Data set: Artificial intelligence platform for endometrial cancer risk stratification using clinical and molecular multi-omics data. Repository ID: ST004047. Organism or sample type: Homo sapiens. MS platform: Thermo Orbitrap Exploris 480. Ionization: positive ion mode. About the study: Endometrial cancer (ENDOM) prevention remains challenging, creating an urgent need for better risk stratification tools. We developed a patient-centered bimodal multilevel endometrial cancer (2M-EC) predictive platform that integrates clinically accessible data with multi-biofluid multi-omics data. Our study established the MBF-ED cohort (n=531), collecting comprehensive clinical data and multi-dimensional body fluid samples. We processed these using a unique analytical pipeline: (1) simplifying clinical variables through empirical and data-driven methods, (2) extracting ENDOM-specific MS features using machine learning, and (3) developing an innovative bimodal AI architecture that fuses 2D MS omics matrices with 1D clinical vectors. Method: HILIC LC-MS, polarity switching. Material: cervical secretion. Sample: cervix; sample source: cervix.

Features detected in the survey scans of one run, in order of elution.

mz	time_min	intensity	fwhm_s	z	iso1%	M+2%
786.483	2.61	4.3e5	8	-	-	-
680.806	2.61	3.4e5	7	-	-	-
376.259	2.61	3.0e5	15	-	-	-
855.571	2.61	2.9e5	9	-	-	-
163.050	2.61	2.6e5	19	-	-	-
818.606	2.62	3.5e6	10	1	59	-
820.622	2.62	3.0e6	10	1	55	-
848.653	2.62	9.6e5	9	-	-	-
850.667	2.62	8.0e5	11	1	48	-
772.520	2.62	6.5e5	4	-	-	-
126.055	2.62	5.4e5	21	-	-	-
621.770	2.62	5.1e5	11	-	-	-
876.684	2.62	4.8e5	13	-	-	-
844.615	2.62	4.3e5	7	-	-	-
862.630	2.62	4.1e5	9	-	-	-
908.743	2.62	4.0e5	7	-	-	-
419.552	2.62	3.9e5	11	-	-	-
129.066	2.62	3.8e5	11	-	-	-
607.764	2.62	3.8e5	9	-	-	-
88.066	2.62	3.1e5	9	-	-	-
85.287	2.62	2.4e5	7	-	-	-
750.542	2.63	3.6e6	11	-	-	-
822.637	2.63	2.4e6	10	1	55	-
770.510	2.63	9.0e5	11	1	42	-
856.583	2.63	8.0e5	10	-	-	-
764.559	2.63	7.4e5	13	-	-	-
607.508	2.63	7.3e5	11	-	-	-
92.734	2.63	6.9e5	8	-	-	-
765.563	2.63	6.2e5	5	-	-	-
860.613	2.63	5.6e5	8	1	66	-
239.149	2.63	5.3e5	18	-	-	-
425.346	2.63	5.1e5	15	-	-	-
85.175	2.63	4.9e5	8	-	-	-
910.074	2.63	4.1e5	5	-	-	-
285.047	2.63	3.9e5	15	-	-	-
341.244	2.63	3.8e5	5	-	-	-
228.232	2.63	3.8e5	7	-	-	-
96.045	2.63	3.6e5	23	-	-	-
609.523	2.63	3.6e5	7	-	-	-
88.401	2.63	3.5e5	8	-	-	-
